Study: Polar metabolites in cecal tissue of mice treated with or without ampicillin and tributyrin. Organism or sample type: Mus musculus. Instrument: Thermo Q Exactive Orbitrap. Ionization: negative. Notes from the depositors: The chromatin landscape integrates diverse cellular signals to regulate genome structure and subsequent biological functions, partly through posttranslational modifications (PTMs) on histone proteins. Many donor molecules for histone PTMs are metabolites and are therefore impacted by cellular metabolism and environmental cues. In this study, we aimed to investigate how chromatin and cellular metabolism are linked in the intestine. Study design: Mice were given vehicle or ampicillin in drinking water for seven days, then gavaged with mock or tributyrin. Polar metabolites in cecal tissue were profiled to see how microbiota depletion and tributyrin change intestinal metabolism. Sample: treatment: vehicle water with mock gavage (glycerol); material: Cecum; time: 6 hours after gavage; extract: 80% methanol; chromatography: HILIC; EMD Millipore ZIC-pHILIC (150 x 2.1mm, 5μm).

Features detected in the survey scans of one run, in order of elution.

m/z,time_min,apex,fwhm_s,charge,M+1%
107.038,0.10,3.9e4,6,-,-
61.008,0.14,1.8e5,10,-,-
117.056,0.14,3.0e4,26,-,-
72.993,0.17,2.3e5,8,-,-
60.931,0.20,3.3e4,8,-,-
113.055,0.20,2.8e4,20,-,-
93.009,0.24,5.0e4,8,-,-
61.024,0.27,4.5e4,22,-,-
61.008,0.30,1.9e5,8,-,-
72.997,0.37,2.2e5,8,-,-
60.931,0.40,5.6e4,20,-,-
94.030,0.40,3.3e4,38,-,-
61.008,0.44,1.8e5,12,-,-
138.941,0.44,2.8e4,34,-,-
72.999,0.47,2.2e5,12,-,-
93.009,0.47,5.8e4,16,-,-
131.036,0.50,1.7e5,10,-,-
124.052,0.50,1.6e5,16,-,-
105.046,0.50,1.4e5,14,-,-
163.063,0.50,1.4e5,14,-,-
186.078,0.50,1.3e5,12,-,-
134.072,0.50,1.2e5,10,-,-
173.083,0.50,9.1e4,14,-,-
146.072,0.50,8.5e4,16,-,-
198.078,0.50,8.3e4,10,-,-
162.078,0.50,5.1e4,8,-,-
116.025,0.50,4.8e4,10,-,-
164.047,0.50,4.8e4,14,-,-
177.078,0.50,4.7e4,14,-,-
190.073,0.50,4.7e4,10,-,-
108.040,0.50,4.7e4,12,-,-
173.047,0.50,4.4e4,10,-,-
120.020,0.50,4.4e4,12,-,-
161.083,0.50,4.4e4,14,-,-
84.020,0.50,4.2e4,14,-,-
202.073,0.50,4.1e4,8,-,-
123.020,0.50,4.0e4,18,-,-
185.083,0.50,3.9e4,8,-,-
160.063,0.50,3.8e4,6,-,-
100.041,0.50,3.7e4,30,-,-
200.094,0.50,3.6e4,14,-,-
158.047,0.50,3.6e4,16,-,-
212.094,0.50,3.5e4,10,-,-
138.031,0.50,3.3e4,14,-,-
171.139,0.50,3.2e4,12,-,-
184.063,0.50,3.2e4,8,-,-
139.051,0.50,3.2e4,34,-,-
166.062,0.50,3.1e4,28,-,-
188.094,0.50,3.0e4,8,-,-
135.056,0.50,3.0e4,18,-,-
119.025,0.50,2.9e4,12,-,-
119.036,0.50,2.9e4,8,-,-
162.031,0.50,2.8e4,10,-,-
157.087,0.50,2.8e4,20,-,-
158.072,0.50,2.7e4,14,-,-
144.057,0.53,7.3e4,14,-,-
135.068,0.53,6.6e4,16,-,-
172.063,0.53,6.4e4,14,-,-
119.061,0.53,5.0e4,16,-,-
162.067,0.53,4.8e4,16,-,-
146.036,0.53,4.8e4,10,-,-
97.004,0.53,4.4e4,18,-,-
133.060,0.53,4.2e4,14,-,-
152.046,0.53,4.1e4,24,-,-
187.062,0.53,4.0e4,10,-,-
146.055,0.53,4.0e4,8,-,-
189.078,0.53,3.9e4,16,-,-
191.057,0.53,3.5e4,18,-,-
135.031,0.53,3.4e4,22,-,-
150.031,0.53,3.3e4,20,-,-
160.052,0.53,3.1e4,12,-,-
94.981,0.57,2.2e5,101,-,-
103.999,0.57,5.6e4,93,-,-
68.996,0.60,3.0e4,40,-,-
60.978,0.63,1.7e5,12,-,-
121.030,0.73,1.5e5,32,-,-
115.051,0.73,2.7e4,71,-,-
93.009,0.77,1.0e5,12,-,-
104.026,0.77,7.3e4,12,-,-
213.089,0.77,5.8e4,8,-,-
140.046,0.77,5.2e4,12,-,-
166.062,0.77,4.6e4,6,-,-
135.031,0.77,4.5e4,12,-,-
89.015,0.77,3.6e4,8,-,-
188.094,0.77,3.4e4,10,-,-
202.073,0.77,3.0e4,8,-,-
115.015,0.77,3.0e4,28,-,-
167.058,0.77,2.8e4,28,-,-
120.020,0.77,2.7e4,10,-,-
60.931,0.80,4.3e4,16,-,-
84.020,0.80,4.0e4,8,-,-
127.015,0.80,3.3e4,40,-,-
133.041,0.80,2.9e4,8,-,-
106.986,0.80,2.9e4,46,-,-
60.978,0.86,1.6e5,10,-,-
61.024,0.86,4.3e4,32,-,-
61.008,0.90,1.7e5,10,-,-
195.906,0.90,3.0e4,44,-,-
73.006,0.93,1.9e5,8,-,-
105.960,0.96,3.6e4,30,-,-
61.008,1.03,1.7e5,8,-,-
111.009,1.03,4.5e4,44,-,-
128.072,1.03,3.5e4,50,-,-
166.081,1.03,3.3e4,52,-,-
157.087,1.03,3.0e4,67,-,-
167.058,1.03,2.8e4,26,-,-
105.046,1.06,2.9e5,8,-,-
163.062,1.06,2.9e5,8,-,-
122.036,1.06,2.9e5,8,-,-
124.052,1.06,2.7e5,8,-,-
171.068,1.06,2.6e5,8,-,-
150.067,1.06,2.5e5,8,-,-
148.052,1.06,2.5e5,8,-,-
73.007,1.06,2.4e5,8,-,-
186.078,1.06,2.4e5,8,-,-
95.025,1.06,2.3e5,22,-,-
108.057,1.06,2.3e5,8,-,-
69.009,1.06,2.2e5,10,-,-
96.057,1.06,2.2e5,8,-,-
134.072,1.06,2.1e5,8,-,-
108.020,1.06,2.1e5,8,-,-
90.010,1.06,2.1e5,8,-,-
81.046,1.06,1.9e5,8,-,-
60.977,1.06,1.7e5,34,-,-
173.083,1.06,1.6e5,8,-,-
144.057,1.06,1.6e5,8,-,-
135.068,1.06,1.6e5,8,-,-
146.072,1.06,1.5e5,8,-,-
172.063,1.06,1.5e5,8,-,-
175.062,1.06,1.5e5,8,-,-
149.047,1.06,1.5e5,8,-,-
67.030,1.06,1.4e5,8,-,-
104.026,1.06,1.4e5,8,-,-
94.041,1.06,1.3e5,8,-,-
198.078,1.06,1.3e5,8,-,-
177.078,1.06,1.3e5,8,-,-
116.025,1.06,1.2e5,8,-,-
84.020,1.06,1.2e5,8,-,-
161.083,1.06,1.2e5,8,-,-
162.078,1.06,1.2e5,8,-,-
121.041,1.06,1.2e5,8,-,-
93.009,1.06,1.1e5,8,-,-
213.089,1.06,1.1e5,8,-,-
80.025,1.06,1.0e5,8,-,-
114.936,1.06,9.3e4,36,-,-
117.020,1.06,9.0e4,8,-,-
148.063,1.06,8.9e4,8,-,-
184.063,1.06,8.9e4,8,-,-
114.056,1.06,7.8e4,86,-,-
160.063,1.06,7.8e4,8,-,-
200.094,1.06,7.3e4,8,-,-
119.036,1.06,7.3e4,6,-,-
185.083,1.06,7.0e4,8,-,-
97.004,1.06,6.4e4,18,-,-
191.057,1.06,6.4e4,55,-,-
152.046,1.06,5.8e4,10,-,-
190.073,1.06,5.8e4,6,-,-
188.094,1.06,5.6e4,8,-,-
164.083,1.06,5.5e4,8,-,-
94.030,1.06,5.2e4,22,-,-
187.062,1.06,5.2e4,12,-,-
137.047,1.06,5.1e4,8,-,-
139.051,1.06,4.2e4,18,-,-
151.062,1.06,4.0e4,8,-,-
227.068,1.06,3.4e4,12,-,-
165.041,1.06,3.3e4,14,-,-
200.058,1.06,2.8e4,8,-,-
117.056,1.06,2.8e4,36,-,-
121.030,1.10,1.7e5,30,-,-
87.045,1.10,8.7e4,86,-,-
103.040,1.10,3.4e4,46,-,-
171.139,1.10,3.2e4,16,-,-
89.044,1.10,2.8e4,46,-,-
61.008,1.13,1.4e5,6,-,-
93.009,1.13,5.5e4,6,-,-
60.931,1.13,5.1e4,30,-,-
61.024,1.16,4.3e4,12,-,-
189.078,1.16,3.8e4,14,-,-
225.089,1.16,3.7e4,8,-,-
198.954,1.16,2.9e4,42,-,-
61.054,1.19,3.8e4,42,-,-
61.008,1.23,1.8e5,14,-,-
60.962,1.23,4.1e4,32,-,-
73.008,1.26,2.3e5,12,-,-
93.009,1.26,1.2e5,18,-,-
123.068,1.26,2.8e4,8,-,-
141.019,1.33,2.7e4,14,-,-
170.021,1.36,1.8e5,65,-,-
235.121,1.36,3.7e4,43,-,-
112.040,1.36,3.1e4,51,-,-
376.278,1.39,4.3e4,111,-,-
60.962,1.39,3.7e4,12,-,-
157.052,1.43,2.9e5,39,-,-
163.063,1.43,2.5e5,31,-,-
186.078,1.43,2.4e5,37,-,-
122.036,1.43,1.8e5,12,-,-
173.083,1.43,1.7e5,37,-,-
172.063,1.43,1.4e5,37,-,-
149.994,1.43,7.5e4,32,-,-
185.083,1.43,6.8e4,8,-,-
166.062,1.43,6.6e4,40,-,-
117.021,1.43,6.1e4,14,-,-
225.089,1.43,6.0e4,26,-,-
160.052,1.43,5.5e4,30,-,-
133.041,1.43,5.4e4,24,-,-
188.094,1.43,5.2e4,16,-,-
79.030,1.43,4.0e4,10,-,-
143.035,1.43,3.8e4,20,-,-
207.051,1.46,4.1e4,55,-,-
100.965,1.46,2.7e4,10,-,-
135.051,1.53,2.8e4,40,-,-
94.041,1.56,7.9e4,18,-,-
158.047,1.56,5.6e4,14,-,-
146.055,1.56,5.3e4,35,-,-
146.047,1.56,3.4e4,20,-,-
111.056,1.56,3.3e4,37,-,-
137.047,1.56,3.3e4,18,-,-
92.034,1.56,3.2e4,14,-,-
96.020,1.56,3.0e4,12,-,-
73.010,1.59,2.2e5,28,-,-
61.008,1.59,1.6e5,10,-,-
84.028,1.59,8.7e4,44,-,-
120.020,1.59,4.7e4,35,-,-
127.051,1.59,4.3e4,37,-,-
116.035,1.59,4.0e4,57,-,-
129.092,1.59,3.3e4,59,-,-
85.004,1.59,3.1e4,61,-,-
106.986,1.59,2.9e4,20,-,-
200.094,1.66,4.6e4,25,-,-
61.024,1.66,4.0e4,49,-,-
165.041,1.66,2.8e4,14,-,-
198.954,1.66,2.7e4,16,-,-
136.052,1.69,2.5e5,39,-,-
159.068,1.69,2.4e5,33,-,-
150.067,1.69,2.3e5,39,-,-
148.052,1.69,2.3e5,37,-,-
107.025,1.69,2.1e5,44,-,-
138.067,1.69,1.7e5,37,-,-
175.062,1.69,1.2e5,16,-,-
116.025,1.69,1.2e5,28,-,-
198.078,1.69,1.1e5,24,-,-
114.020,1.69,1.1e5,49,-,-
107.038,1.69,1.0e5,26,-,-
84.009,1.69,1.0e5,66,-,-
177.078,1.69,1.0e5,28,-,-
93.009,1.69,1.0e5,8,-,-
162.078,1.69,9.9e4,28,-,-
162.067,1.69,9.7e4,33,-,-
161.083,1.69,9.6e4,29,-,-
213.089,1.69,9.3e4,16,-,-
67.030,1.69,9.1e4,29,-,-
98.036,1.69,8.5e4,51,-,-
97.041,1.69,8.3e4,33,-,-
135.031,1.69,7.2e4,20,-,-
123.068,1.69,6.6e4,10,-,-
174.078,1.69,6.6e4,26,-,-
119.061,1.69,6.4e4,37,-,-
173.047,1.69,6.1e4,39,-,-
119.025,1.69,5.7e4,30,-,-
60.931,1.69,5.6e4,14,-,-
138.031,1.69,5.6e4,27,-,-
216.089,1.69,5.5e4,12,-,-
187.062,1.69,5.4e4,31,-,-
185.083,1.69,5.2e4,14,-,-
123.020,1.69,5.1e4,37,-,-
146.036,1.69,5.1e4,37,-,-
113.036,1.69,4.8e4,59,-,-
202.073,1.69,4.5e4,18,-,-
152.046,1.69,4.4e4,10,-,-
212.094,1.69,4.3e4,12,-,-
79.030,1.69,4.1e4,21,-,-
214.073,1.69,3.8e4,6,-,-
134.060,1.69,3.7e4,20,-,-
201.078,1.69,3.7e4,12,-,-
239.105,1.69,3.4e4,6,-,-
188.058,1.69,3.3e4,6,-,-
132.020,1.69,3.2e4,24,-,-
96.970,1.69,3.1e4,43,-,-
72.009,1.69,3.0e4,25,-,-
167.058,1.69,3.0e4,12,-,-
248.973,1.69,2.7e4,10,-,-
119.044,1.69,2.7e4,8,-,-
61.008,1.72,1.6e5,14,-,-
60.978,1.72,9.1e4,12,-,-
97.004,1.72,6.3e4,22,-,-
150.031,1.72,5.3e4,41,-,-
61.055,1.72,3.9e4,12,-,-
94.030,1.72,3.2e4,18,-,-
191.094,1.72,3.2e4,14,-,-
58.030,1.72,3.0e4,15,-,-
69.009,1.76,1.8e5,25,-,-
86.025,1.76,1.7e5,43,-,-
94.005,1.76,7.9e4,35,-,-
140.047,1.76,5.3e4,37,-,-
100.999,1.76,4.7e4,20,-,-
60.962,1.76,4.0e4,29,-,-
165.019,1.76,3.7e4,71,-,-
128.072,1.76,2.9e4,33,-,-
139.976,1.76,2.8e4,22,-,-
137.036,1.79,8.0e4,78,-,-
84.020,1.79,7.9e4,26,-,-
151.062,1.79,3.9e4,15,-,-
149.994,1.82,7.8e4,30,-,-
124.040,1.82,2.8e4,23,-,-
100.041,1.85,4.8e4,39,-,-
151.051,1.85,3.4e4,25,-,-
755.555,1.86,5.3e4,11,1,58
849.565,1.86,4.3e4,13,-,-
839.487,1.89,2.5e5,11,1,48
775.526,1.89,2.2e5,7,1,66
675.498,1.89,1.8e5,11,1,37
777.547,1.89,1.7e5,15,-,-
685.518,1.89,1.6e5,9,1,31
735.534,1.89,1.5e5,13,1,64
707.503,1.89,1.3e5,11,1,38
733.519,1.89,1.1e5,7,1,57
687.498,1.89,1.1e5,11,1,51
709.518,1.89,1.1e5,9,1,45
779.559,1.89,1.1e5,11,1,72
711.534,1.89,9.5e4,13,1,47
715.528,1.89,8.7e4,13,1,49
737.549,1.89,8.6e4,9,1,36
713.513,1.89,7.9e4,11,1,67
713.548,1.89,7.2e4,9,1,37
802.571,1.89,6.6e4,9,-,-
792.552,1.89,6.1e4,9,1,45
585.399,1.89,5.7e4,13,-,-
661.440,1.89,5.4e4,11,-,-
806.572,1.89,4.9e4,6,-,-
815.578,1.89,4.8e4,7,-,-
685.482,1.89,4.7e4,9,1,56
479.355,1.89,4.5e4,9,-,-
818.568,1.89,4.5e4,7,-,-
637.306,1.89,4.4e4,13,-,-
498.931,1.89,4.2e4,7,-,-
662.443,1.89,4.0e4,9,-,-
848.612,1.89,3.1e4,7,1,61
789.528,1.89,2.8e4,7,-,-
134.895,1.92,8.4e4,13,-,-
94.030,1.92,3.3e4,7,-,-
113.055,1.92,3.0e4,25,-,-
89.044,1.92,2.7e4,13,-,-
791.488,1.92,2.9e5,18,1,55
815.487,1.92,2.1e5,13,1,58
493.336,1.92,2.1e5,11,1,31
697.482,1.92,2.0e5,11,1,52
721.481,1.92,1.8e5,11,1,44
778.542,1.92,1.7e5,9,-,-
491.320,1.92,1.4e5,11,1,37
767.487,1.92,8.7e4,11,1,42
764.524,1.92,8.3e4,7,-,-
794.538,1.92,7.9e4,9,-,-
687.533,1.92,7.0e4,7,-,-
671.467,1.92,6.7e4,11,-,-
808.550,1.92,6.3e4,7,-,-
527.305,1.92,5.8e4,9,-,-
647.466,1.92,5.7e4,9,-,-
535.400,1.92,5.3e4,11,-,-
787.549,1.92,5.3e4,11,1,52
669.297,1.92,4.9e4,11,-,-
804.555,1.92,4.8e4,7,-,-
763.568,1.92,4.4e4,7,-,-
770.536,1.92,4.0e4,9,-,-
695.468,1.92,3.9e4,7,-,-
784.551,1.92,3.8e4,9,-,-
791.540,1.92,3.7e4,13,-,-
766.504,1.92,3.5e4,7,-,-
854.630,1.92,3.3e4,6,-,-
780.520,1.92,2.7e4,7,-,-
368.234,1.95,3.6e4,7,-,-
349.241,1.95,3.2e4,13,-,-
763.609,1.95,1.1e5,9,1,49
507.369,1.95,1.0e5,11,-,-
737.594,1.95,8.1e4,13,1,69
743.486,1.95,7.6e4,13,1,67
787.609,1.95,7.5e4,7,1,38
805.508,1.95,6.4e4,13,-,-
802.537,1.95,5.6e4,9,-,-
709.562,1.95,5.3e4,7,-,-
717.508,1.95,5.1e4,11,-,-
681.532,1.95,5.1e4,11,-,-
789.625,1.95,4.8e4,11,-,-
779.604,1.95,4.4e4,11,-,-
749.591,1.95,4.3e4,7,-,-
462.276,1.95,3.7e4,9,-,-
777.589,1.95,3.3e4,7,-,-
464.979,1.95,3.0e4,7,-,-
93.010,1.98,1.3e5,15,-,-
381.247,1.98,6.8e4,11,-,-
425.257,1.98,3.4e4,7,-,-
377.237,1.98,3.2e4,7,-,-
493.499,1.98,1.0e5,9,-,-
509.330,1.98,9.2e4,20,1,32
535.546,1.98,7.1e4,11,-,-
721.578,1.98,6.4e4,9,-,-
761.592,1.98,5.6e4,11,-,-
577.593,1.98,4.7e4,9,-,-
478.289,1.98,4.6e4,7,-,-
480.287,1.98,3.5e4,9,-,-
249.149,2.01,6.2e4,7,-,-
